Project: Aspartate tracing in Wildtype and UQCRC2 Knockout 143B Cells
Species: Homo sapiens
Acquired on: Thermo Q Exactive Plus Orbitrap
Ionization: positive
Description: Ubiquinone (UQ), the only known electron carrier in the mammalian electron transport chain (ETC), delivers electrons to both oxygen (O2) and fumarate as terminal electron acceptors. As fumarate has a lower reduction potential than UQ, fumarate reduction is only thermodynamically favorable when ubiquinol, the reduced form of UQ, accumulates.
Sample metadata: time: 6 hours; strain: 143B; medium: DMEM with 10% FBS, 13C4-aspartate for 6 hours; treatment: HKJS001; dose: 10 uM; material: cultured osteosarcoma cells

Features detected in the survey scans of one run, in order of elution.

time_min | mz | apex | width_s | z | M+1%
5.70 | 86.104 | 3.8e4 | 13 | - | -
5.70 | 149.020 | 3.4e4 | 22 | - | -
5.70 | 402.320 | 3.3e4 | 12 | - | -
5.72 | 261.088 | 2.0e5 | 14 | - | -
5.72 | 118.090 | 1.7e5 | 16 | - | -
5.72 | 145.133 | 9.4e4 | 29 | - | -
5.72 | 174.014 | 8.8e4 | 16 | - | -
5.72 | 118.080 | 8.5e4 | 17 | - | -
5.72 | 280.096 | 7.7e4 | 7 | - | -
5.72 | 291.069 | 6.6e4 | 19 | - | -
5.72 | 89.073 | 4.7e4 | 64 | - | -
5.72 | 184.133 | 4.6e4 | 67 | - | -
5.72 | 181.059 | 4.4e4 | 67 | - | -
5.72 | 141.983 | 4.0e4 | 51 | - | -
5.72 | 307.043 | 3.5e4 | 14 | - | -
5.75 | 212.086 | 1.9e5 | 83 | - | -
5.75 | 248.149 | 1.6e5 | 14 | - | -
5.75 | 86.100 | 1.6e5 | 16 | - | -
5.75 | 150.052 | 1.2e5 | 10 | - | -
5.75 | 132.109 | 1.2e5 | 33 | - | -
5.75 | 212.109 | 1.1e5 | 61 | - | -
5.75 | 86.100 | 1.0e5 | 22 | - | -
5.75 | 240.109 | 8.4e4 | 17 | - | -
5.75 | 150.064 | 7.9e4 | 13 | - | -
5.75 | 337.072 | 6.6e4 | 12 | - | -
5.75 | 432.164 | 6.0e4 | 6 | - | -
5.75 | 472.175 | 4.8e4 | 13 | - | -
5.75 | 192.102 | 4.6e4 | 52 | - | -
5.75 | 256.175 | 4.5e4 | 29 | - | -
5.75 | 295.226 | 4.5e4 | 41 | - | -
5.75 | 303.122 | 4.5e4 | 7 | - | -
5.75 | 186.149 | 4.4e4 | 38 | - | -
5.75 | 115.076 | 4.3e4 | 16 | - | -
5.75 | 151.112 | 3.4e4 | 12 | - | -
5.75 | 214.085 | 3.3e4 | 13 | - | -
5.77 | 133.076 | 1.6e5 | 7 | - | -
5.77 | 106.049 | 1.4e5 | 13 | - | -
5.77 | 244.189 | 1.2e5 | 13 | - | -
5.77 | 151.058 | 1.2e5 | 14 | - | -
5.77 | 150.054 | 1.1e5 | 22 | - | -
5.77 | 194.022 | 9.8e4 | 22 | - | -
5.77 | 150.091 | 8.9e4 | 168 | - | -
5.77 | 177.134 | 6.1e4 | 13 | - | -
5.77 | 242.175 | 5.4e4 | 48 | - | -
5.77 | 170.165 | 5.0e4 | 12 | - | -
5.77 | 231.134 | 4.6e4 | 52 | - | -
5.77 | 219.079 | 4.5e4 | 13 | - | -
5.77 | 141.102 | 4.4e4 | 39 | - | -
5.77 | 282.279 | 3.6e4 | 31 | - | -
5.77 | 97.040 | 3.2e4 | 14 | - | -
5.80 | 137.046 | 2.2e5 | 16 | - | -
5.80 | 150.065 | 1.1e5 | 13 | - | -
5.80 | 284.170 | 8.2e4 | 39 | - | -
5.80 | 611.183 | 5.8e4 | 9 | - | -
5.80 | 126.066 | 5.7e4 | 17 | - | -
5.80 | 377.010 | 4.7e4 | 12 | - | -
5.80 | 105.037 | 4.6e4 | 12 | - | -
5.80 | 308.279 | 4.4e4 | 115 | - | -
5.80 | 121.101 | 4.2e4 | 93 | - | -
5.80 | 267.108 | 4.2e4 | 13 | - | -
5.80 | 199.096 | 3.9e4 | 36 | - | -
5.82 | 87.027 | 2.1e5 | 16 | - | -
5.82 | 174.149 | 3.4e4 | 39 | - | -
5.84 | 164.092 | 1.4e5 | 22 | - | -
5.84 | 127.073 | 5.9e4 | 32 | - | -
5.84 | 198.185 | 5.5e4 | 148 | - | -
5.84 | 383.115 | 4.7e4 | 12 | - | -
5.84 | 212.063 | 4.6e4 | 13 | - | -
5.84 | 99.056 | 4.1e4 | 54 | - | -
5.84 | 124.112 | 4.0e4 | 17 | - | -
5.84 | 121.028 | 4.0e4 | 14 | - | -
5.84 | 204.138 | 3.9e4 | 51 | - | -
5.84 | 95.049 | 3.7e4 | 35 | - | -
5.87 | 141.066 | 2.3e5 | 17 | - | -
5.87 | 156.158 | 2.1e5 | 20 | - | -
5.87 | 213.138 | 1.5e5 | 16 | - | -
5.87 | 243.053 | 7.9e4 | 15 | - | -
5.87 | 143.073 | 6.3e4 | 15 | - | -
5.87 | 355.028 | 6.2e4 | 12 | - | -
5.87 | 188.062 | 6.1e4 | 15 | - | -
5.87 | 188.078 | 5.8e4 | 16 | - | -
5.87 | 185.128 | 4.9e4 | 45 | - | -
5.87 | 410.067 | 4.3e4 | 9 | - | -
5.87 | 160.075 | 4.1e4 | 16 | - | -
5.87 | 202.122 | 3.9e4 | 12 | - | -
5.89 | 132.081 | 2.2e5 | 16 | - | -
5.89 | 170.060 | 1.4e5 | 16 | - | -
5.89 | 227.079 | 1.3e5 | 16 | - | -
5.89 | 127.087 | 7.2e4 | 371 | - | -
5.89 | 134.031 | 6.1e4 | 10 | - | -
5.89 | 115.054 | 5.6e4 | 73 | - | -
5.89 | 260.193 | 5.1e4 | 91 | - | -
5.89 | 522.596 | 5.0e4 | 42 | - | -
5.89 | 261.121 | 4.8e4 | 33 | - | -
5.89 | 420.331 | 4.4e4 | 121 | - | -
5.89 | 186.221 | 4.2e4 | 17 | - | -
5.92 | 130.065 | 7.2e4 | 17 | - | -
5.92 | 166.107 | 6.3e4 | 25 | - | -
5.92 | 117.057 | 4.0e4 | 9 | - | -
5.92 | 125.096 | 3.8e4 | 92 | - | -
5.92 | 429.278 | 3.8e4 | 22 | - | -
5.92 | 416.184 | 3.2e4 | 10 | - | -
5.94 | 249.061 | 1.4e5 | 15 | - | -
5.94 | 177.091 | 4.0e4 | 10 | - | -
5.94 | 352.305 | 4.0e4 | 9 | - | -
5.94 | 335.279 | 3.7e4 | 47 | - | -
5.94 | 189.067 | 3.6e4 | 16 | - | -
5.94 | 192.174 | 2.7e4 | 22 | - | -
5.97 | 211.069 | 2.2e5 | 13 | - | -
5.97 | 213.054 | 6.3e4 | 16 | - | -
5.97 | 271.226 | 5.6e4 | 99 | - | -
5.97 | 226.180 | 5.2e4 | 131 | - | -
5.97 | 227.043 | 5.1e4 | 7 | - | -
5.97 | 205.107 | 3.9e4 | 13 | - | -
5.97 | 100.040 | 3.6e4 | 23 | - | -
5.97 | 268.139 | 3.6e4 | 10 | - | -
5.97 | 155.070 | 2.9e4 | 28 | - | -
5.97 | 122.097 | 2.8e4 | 10 | - | -
5.99 | 129.066 | 9.8e4 | 23 | - | -
5.99 | 171.076 | 6.4e4 | 19 | - | -
5.99 | 142.065 | 4.5e4 | 12 | - | -
5.99 | 215.102 | 3.0e4 | 15 | - | -
6.01 | 178.086 | 1.3e5 | 19 | - | -
6.01 | 265.035 | 4.3e4 | 12 | - | -
6.01 | 268.092 | 3.9e4 | 7 | - | -
6.01 | 364.226 | 3.8e4 | 26 | - | -
6.01 | 192.102 | 3.6e4 | 23 | - | -
6.01 | 201.123 | 3.4e4 | 19 | - | -
6.04 | 197.117 | 3.0e4 | 10 | - | -
6.04 | 235.913 | 2.8e4 | 13 | - | -
6.06 | 246.108 | 6.8e4 | 13 | - | -
6.06 | 212.074 | 4.2e4 | 20 | - | -
6.06 | 205.082 | 3.7e4 | 9 | - | -
6.06 | 262.073 | 3.7e4 | 7 | - | -
6.06 | 104.037 | 3.3e4 | 13 | - | -
6.09 | 124.041 | 7.3e4 | 31 | - | -
6.09 | 126.055 | 6.1e4 | 93 | - | -
6.09 | 176.037 | 5.7e4 | 17 | - | -
6.09 | 227.063 | 5.0e4 | 13 | - | -
6.09 | 199.170 | 4.0e4 | 16 | - | -
6.09 | 185.082 | 2.5e4 | 10 | - | -
6.11 | 258.108 | 2.0e5 | 16 | - | -
6.11 | 138.055 | 1.5e5 | 23 | - | -
6.11 | 170.117 | 1.1e5 | 25 | - | -
6.11 | 171.157 | 5.3e4 | 16 | - | -
6.11 | 148.060 | 5.2e4 | 15 | - | -
6.11 | 143.081 | 4.3e4 | 28 | - | -
6.11 | 403.111 | 3.9e4 | 16 | - | -
6.11 | 122.071 | 3.7e4 | 42 | - | -
6.11 | 198.149 | 3.3e4 | 15 | - | -
6.11 | 207.138 | 3.0e4 | 6 | - | -
6.14 | 282.119 | 1.6e5 | 17 | - | -
6.14 | 151.075 | 5.2e4 | 163 | - | -
6.14 | 161.132 | 4.1e4 | 20 | - | -
6.14 | 121.028 | 3.7e4 | 15 | - | -
6.14 | 177.127 | 3.7e4 | 35 | - | -
6.16 | 139.086 | 3.9e4 | 9 | - | -
6.16 | 166.975 | 3.8e4 | 19 | - | -
6.16 | 166.097 | 3.7e4 | 9 | - | -
6.16 | 137.060 | 3.2e4 | 7 | - | -
6.16 | 612.180 | 2.6e4 | 13 | - | -
6.16 | 565.352 | 2.6e4 | 15 | - | -
6.16 | 211.169 | 2.4e4 | 13 | - | -
6.18 | 112.051 | 2.0e5 | 17 | - | -
6.18 | 234.185 | 5.8e4 | 247 | - | -
6.18 | 244.092 | 4.2e4 | 12 | - | -
6.18 | 241.081 | 4.0e4 | 12 | - | -
6.18 | 105.954 | 4.0e4 | 17 | - | -
6.18 | 280.090 | 3.7e4 | 13 | - | -
6.18 | 164.128 | 3.5e4 | 36 | - | -
6.18 | 222.112 | 3.0e4 | 15 | - | -
6.18 | 233.914 | 3.0e4 | 20 | - | -
6.18 | 84.012 | 2.9e4 | 26 | - | -
6.21 | 192.024 | 8.4e4 | 16 | - | -
6.21 | 389.345 | 8.1e4 | 94 | - | -
6.21 | 205.118 | 6.0e4 | 13 | - | -
6.21 | 324.216 | 5.5e4 | 41 | - | -
6.21 | 204.134 | 4.7e4 | 12 | - | -
6.21 | 267.143 | 4.1e4 | 38 | - | -
6.21 | 173.156 | 4.0e4 | 29 | - | -
6.21 | 111.081 | 3.0e4 | 12 | - | -
6.23 | 275.090 | 1.0e5 | 22 | - | -
6.23 | 228.098 | 4.6e4 | 17 | - | -
6.23 | 274.057 | 4.2e4 | 20 | - | -
6.23 | 332.185 | 3.9e4 | 31 | - | -
6.23 | 216.123 | 3.6e4 | 71 | - | -
6.26 | 128.954 | 9.7e4 | 22 | - | -
6.26 | 144.927 | 5.7e4 | 19 | - | -
6.26 | 171.141 | 5.3e4 | 137 | - | -
6.26 | 150.112 | 5.0e4 | 151 | - | -
6.26 | 116.962 | 4.7e4 | 31 | - | -
6.26 | 393.296 | 3.6e4 | 28 | - | -
6.26 | 217.107 | 3.6e4 | 33 | - | -
6.26 | 257.149 | 2.8e4 | 12 | - | -
6.26 | 124.052 | 2.7e4 | 19 | - | -
6.28 | 121.040 | 5.8e4 | 20 | - | -
6.28 | 295.128 | 4.7e4 | 19 | - | -
6.28 | 89.025 | 2.8e4 | 20 | - | -
6.28 | 160.116 | 2.4e4 | 10 | - | -
6.31 | 124.041 | 7.2e4 | 28 | - | -
6.31 | 171.156 | 4.9e4 | 12 | - | -
6.31 | 276.118 | 4.2e4 | 9 | - | -
6.31 | 122.006 | 3.9e4 | 10 | - | -
6.31 | 75.094 | 3.4e4 | 44 | - | -
6.31 | 408.252 | 2.8e4 | 13 | - | -
6.33 | 212.033 | 7.3e4 | 48 | - | -
6.33 | 256.175 | 4.1e4 | 26 | - | -
6.33 | 252.144 | 3.4e4 | 15 | - | -
6.33 | 90.055 | 2.9e4 | 22 | - | -
6.35 | 198.149 | 4.4e4 | 25 | - | -
6.35 | 74.024 | 3.3e4 | 12 | - | -
6.35 | 458.383 | 3.3e4 | 17 | - | -
6.35 | 237.184 | 2.7e4 | 9 | - | -
6.38 | 148.097 | 1.8e5 | 25 | - | -
6.38 | 182.048 | 9.4e4 | 16 | - | -
6.38 | 116.062 | 9.2e4 | 320 | - | -
6.38 | 157.061 | 6.4e4 | 19 | - | -
6.38 | 206.154 | 4.4e4 | 31 | - | -
6.38 | 759.220 | 4.4e4 | 81 | - | -
6.38 | 147.055 | 3.7e4 | 31 | - | -
6.40 | 288.203 | 5.3e4 | 22 | - | -
6.40 | 213.138 | 4.7e4 | 16 | - | -
6.43 | 221.074 | 1.0e5 | 36 | - | -
6.43 | 160.108 | 1.0e5 | 15 | - | -
6.43 | 261.144 | 9.4e4 | 31 | - | -
6.43 | 118.081 | 7.6e4 | 17 | - | -
6.43 | 112.100 | 4.8e4 | 20 | - | -
6.43 | 212.127 | 4.6e4 | 7 | - | -
6.43 | 214.159 | 4.3e4 | 25 | - | -
6.43 | 157.170 | 4.1e4 | 20 | - | -
6.43 | 165.091 | 3.7e4 | 17 | - | -
6.43 | 123.117 | 3.7e4 | 29 | - | -
6.43 | 192.102 | 3.3e4 | 13 | - | -
6.45 | 194.048 | 1.9e5 | 25 | - | -
6.45 | 204.086 | 6.9e4 | 47 | - | -
6.45 | 182.117 | 5.2e4 | 64 | - | -
6.45 | 212.077 | 4.1e4 | 12 | - | -
6.45 | 490.204 | 3.9e4 | 16 | - | -
6.45 | 429.278 | 3.6e4 | 9 | - | -
6.48 | 158.117 | 6.8e4 | 111 | - | -
6.48 | 114.104 | 3.6e4 | 10 | - | -
6.48 | 209.068 | 3.0e4 | 16 | - | -
6.48 | 159.157 | 2.5e4 | 7 | - | -
6.50 | 183.185 | 2.0e5 | 19 | - | -
6.50 | 133.076 | 1.5e5 | 7 | - | -
6.50 | 229.170 | 1.2e5 | 17 | - | -
6.50 | 524.154 | 6.2e4 | 15 | - | -
6.50 | 152.100 | 5.0e4 | 192 | - | -
6.50 | 197.165 | 4.2e4 | 10 | - | -
6.50 | 375.215 | 4.0e4 | 9 | - | -
6.50 | 432.280 | 3.5e4 | 15 | - | -
6.50 | 260.052 | 3.4e4 | 12 | - | -
6.52 | 244.079 | 1.4e5 | 20 | - | -
6.52 | 273.048 | 6.4e4 | 13 | - | -
6.52 | 256.059 | 5.8e4 | 23 | - | -
6.52 | 500.296 | 5.7e4 | 12 | - | -
6.52 | 105.074 | 5.2e4 | 38 | - | -
6.52 | 244.094 | 5.0e4 | 10 | - | -
6.52 | 158.027 | 4.7e4 | 35 | - | -
6.52 | 146.027 | 4.3e4 | 26 | - | -
6.52 | 186.076 | 4.3e4 | 33 | - | -
6.52 | 134.117 | 4.0e4 | 36 | - | -
6.52 | 251.185 | 4.0e4 | 10 | - | -
6.52 | 134.060 | 3.5e4 | 42 | - | -
6.52 | 153.102 | 3.1e4 | 12 | - | -
6.55 | 298.161 | 1.6e5 | 16 | - | -
6.55 | 488.394 | 1.4e5 | 19 | 1 | 35
6.55 | 315.062 | 7.3e4 | 12 | - | -
6.55 | 396.195 | 6.5e4 | 13 | - | -
6.55 | 320.143 | 6.4e4 | 16 | - | -
6.55 | 356.217 | 6.2e4 | 13 | - | -
6.55 | 171.157 | 5.3e4 | 32 | - | -
6.55 | 227.128 | 4.1e4 | 39 | - | -
6.55 | 111.081 | 4.0e4 | 12 | - | -
6.55 | 198.112 | 3.1e4 | 39 | - | -
6.55 | 127.074 | 2.7e4 | 19 | - | -
6.57 | 212.105 | 2.3e5 | 29 | - | -
6.57 | 162.050 | 1.9e5 | 19 | - | -
6.57 | 291.084 | 1.6e5 | 16 | - | -
6.57 | 374.213 | 1.6e5 | 13 | - | -
6.57 | 313.066 | 1.4e5 | 16 | - | -
6.57 | 257.074 | 8.6e4 | 17 | - | -
6.57 | 279.116 | 7.3e4 | 15 | - | -
6.57 | 73.078 | 6.1e4 | 12 | - | -
6.57 | 373.137 | 5.9e4 | 20 | - | -
6.57 | 213.112 | 5.3e4 | 44 | - | -
6.57 | 222.116 | 4.6e4 | 10 | - | -
6.57 | 132.065 | 4.4e4 | 45 | - | -
6.57 | 355.111 | 4.4e4 | 10 | - | -
6.57 | 352.305 | 4.2e4 | 41 | - | -
6.57 | 301.111 | 3.8e4 | 7 | - | -
6.57 | 220.925 | 3.3e4 | 15 | - | -
6.57 | 163.123 | 3.2e4 | 16 | - | -
6.60 | 351.143 | 1.3e5 | 19 | - | -
6.60 | 212.081 | 9.8e4 | 77 | - | -
6.60 | 293.080 | 7.7e4 | 16 | - | -
6.60 | 74.099 | 6.6e4 | 45 | - | -
6.60 | 212.112 | 5.6e4 | 15 | - | -
6.60 | 166.072 | 5.5e4 | 13 | - | -
6.60 | 127.050 | 5.5e4 | 22 | - | -
6.60 | 212.062 | 4.9e4 | 15 | - | -
6.60 | 142.948 | 4.8e4 | 30 | - | -
6.60 | 257.124 | 4.5e4 | 19 | - | -
6.60 | 224.106 | 4.0e4 | 17 | - | -
6.60 | 685.201 | 3.4e4 | 20 | - | -
6.60 | 147.080 | 2.8e4 | 7 | - | -
6.62 | 222.108 | 2.4e5 | 25 | - | -
6.62 | 257.134 | 7.1e4 | 16 | - | -
6.62 | 385.093 | 4.7e4 | 16 | - | -
6.62 | 222.148 | 4.4e4 | 17 | - | -
6.62 | 121.101 | 4.3e4 | 15 | - | -
6.62 | 82.066 | 3.6e4 | 47 | - | -
6.62 | 104.037 | 3.3e4 | 19 | - | -
6.62 | 304.175 | 3.3e4 | 70 | - | -
6.62 | 310.175 | 2.9e4 | 16 | - | -
6.62 | 131.089 | 2.9e4 | 13 | - | -
6.64 | 217.118 | 1.1e5 | 25 | - | -
6.64 | 135.117 | 3.8e4 | 23 | - | -
6.64 | 212.116 | 3.7e4 | 10 | - | -
6.64 | 144.927 | 3.3e4 | 10 | - | -
6.64 | 447.159 | 3.3e4 | 19 | - | -
6.64 | 146.117 | 3.2e4 | 9 | - | -
6.67 | 212.078 | 5.5e4 | 15 | - | -
6.67 | 161.132 | 4.3e4 | 84 | - | -
6.67 | 284.961 | 4.3e4 | 68 | - | -
6.67 | 185.081 | 3.6e4 | 9 | - | -
6.67 | 283.190 | 3.0e4 | 16 | - | -
6.69 | 156.102 | 2.0e5 | 22 | - | -
6.69 | 152.057 | 8.8e4 | 20 | - | -
6.69 | 200.164 | 4.9e4 | 129 | - | -
6.69 | 209.154 | 4.1e4 | 76 | - | -
6.69 | 432.279 | 3.7e4 | 12 | - | -
6.69 | 200.128 | 3.5e4 | 28 | - | -
6.69 | 105.954 | 3.3e4 | 9 | - | -
6.72 | 116.066 | 1.2e5 | 22 | - | -
6.72 | 280.096 | 5.1e4 | 62 | - | -
6.72 | 611.183 | 4.3e4 | 90 | - | -
6.72 | 87.100 | 3.4e4 | 19 | - | -
6.74 | 189.123 | 2.2e5 | 20 | - | -
6.74 | 284.098 | 4.6e4 | 15 | - | -
6.74 | 256.175 | 4.6e4 | 23 | - | -
6.74 | 268.139 | 3.8e4 | 35 | - | -
6.77 | 137.025 | 2.9e4 | 13 | - | -
6.77 | 122.006 | 2.7e4 | 7 | - | -
6.79 | 88.079 | 6.8e4 | 10 | - | -
6.79 | 160.034 | 6.6e4 | 13 | - | -
6.79 | 220.093 | 6.6e4 | 15 | - | -
6.79 | 306.081 | 4.2e4 | 19 | - | -
6.79 | 260.193 | 3.9e4 | 23 | - | -
6.79 | 274.216 | 3.6e4 | 10 | - | -
6.81 | 304.190 | 5.8e4 | 73 | - | -
6.81 | 343.233 | 5.4e4 | 16 | - | -
6.81 | 156.050 | 5.3e4 | 115 | - | -
6.81 | 173.156 | 4.6e4 | 20 | - | -
6.81 | 223.169 | 4.5e4 | 62 | - | -
6.81 | 158.190 | 4.1e4 | 67 | - | -
6.81 | 206.139 | 4.1e4 | 67 | - | -
6.81 | 458.383 | 3.7e4 | 9 | - | -
6.81 | 90.055 | 3.5e4 | 33 | - | -
6.81 | 225.138 | 3.3e4 | 29 | - | -
6.84 | 327.158 | 1.5e5 | 17 | - | -
6.84 | 157.133 | 4.9e4 | 125 | - | -
6.84 | 98.060 | 4.4e4 | 51 | - | -
6.84 | 137.071 | 4.4e4 | 23 | - | -
6.84 | 163.123 | 3.6e4 | 19 | - | -
6.84 | 166.097 | 3.4e4 | 16 | - | -
6.84 | 172.156 | 3.2e4 | 12 | - | -
6.86 | 129.070 | 4.0e4 | 106 | - | -
6.86 | 199.170 | 3.7e4 | 16 | - | -
6.86 | 214.180 | 3.5e4 | 15 | - | -
6.86 | 270.242 | 2.8e4 | 12 | - | -
6.86 | 173.074 | 2.7e4 | 9 | - | -
6.89 | 182.072 | 7.3e4 | 17 | - | -
6.89 | 121.087 | 6.7e4 | 19 | - | -
6.89 | 151.112 | 4.7e4 | 61 | - | -
6.89 | 90.018 | 4.5e4 | 39 | - | -
6.89 | 177.127 | 4.3e4 | 32 | - | -
6.89 | 126.066 | 4.3e4 | 13 | - | -
6.89 | 117.077 | 4.0e4 | 12 | - | -
6.89 | 132.065 | 3.8e4 | 7 | - | -
6.89 | 136.083 | 3.3e4 | 13 | - | -
6.91 | 116.077 | 7.8e4 | 12 | - | -
6.91 | 232.190 | 5.3e4 | 12 | - | -
6.91 | 229.154 | 4.9e4 | 17 | - | -
6.91 | 143.081 | 4.7e4 | 45 | - | -
6.91 | 108.081 | 4.7e4 | 108 | - | -
6.91 | 126.103 | 4.5e4 | 10 | - | -
6.91 | 99.056 | 3.7e4 | 61 | - | -
6.91 | 169.122 | 3.1e4 | 13 | - | -
6.93 | 116.076 | 1.7e5 | 9 | - | -
6.93 | 193.095 | 1.0e5 | 20 | - | -
6.93 | 184.088 | 6.0e4 | 15 | - | -
6.93 | 288.202 | 4.7e4 | 17 | - | -
6.93 | 204.138 | 4.2e4 | 63 | - | -
6.93 | 147.055 | 3.9e4 | 26 | - | -
6.93 | 206.154 | 3.7e4 | 36 | - | -
6.93 | 124.044 | 2.9e4 | 17 | - | -
6.96 | 252.048 | 1.5e5 | 51 | - | -
6.96 | 227.048 | 5.8e4 | 20 | - | -
6.96 | 163.053 | 5.7e4 | 38 | - | -
